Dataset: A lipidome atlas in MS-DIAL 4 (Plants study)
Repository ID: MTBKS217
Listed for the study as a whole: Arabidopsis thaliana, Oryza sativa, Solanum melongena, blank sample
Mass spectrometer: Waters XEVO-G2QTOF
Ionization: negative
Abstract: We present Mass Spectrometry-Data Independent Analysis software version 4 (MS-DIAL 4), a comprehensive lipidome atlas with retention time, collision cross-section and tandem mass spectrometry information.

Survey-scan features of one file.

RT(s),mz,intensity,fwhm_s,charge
522,137.0082,2.4e2,2,-
522,124.0489,5.0e2,2,-
522,146.9672,3.4e2,3,-
522,148.0502,2.8e2,2,-
523,694.4554,3.8e2,2,-
523,107.0236,2.5e2,2,-
523,243.8957,2.5e2,2,-
523,320.7202,3.2e2,2,-
523,698.4793,3.0e2,2,-
523,195.8097,2.7e2,4,-
524,124.0516,6.7e2,2,-
524,231.9310,3.6e2,3,-
524,245.9488,3.1e2,2,-
524,255.8206,3.6e2,2,-
524,106.0424,3.0e2,4,-
524,144.9240,3.6e2,6,-
524,130.0416,2.5e2,3,-
525,106.0394,3.5e2,2,-
525,125.0353,2.9e2,6,-
525,123.0552,4.8e2,2,-
525,162.8912,4.4e2,1,-
525,101.9366,3.3e2,3,-
526,694.4577,3.5e2,3,-
526,696.4771,5.8e2,7,-
526,148.0544,2.8e2,3,-
527,672.4635,4.7e2,2,-
527,102.9352,3.2e2,2,-
527,231.9329,3.2e2,2,-
527,697.4871,5.4e2,3,-
527,107.0219,3.2e2,1,-
527,152.0450,2.7e2,2,-
527,219.8464,3.6e2,4,-
527,696.4708,7.2e2,8,-
528,672.4733,6.2e2,10,-
528,159.8905,2.8e2,2,-
528,257.8166,3.2e2,2,-
529,106.0384,3.8e2,2,-
529,734.4625,2.6e2,2,-
529,697.4792,4.8e2,7,1
529,142.8819,3.7e2,4,-
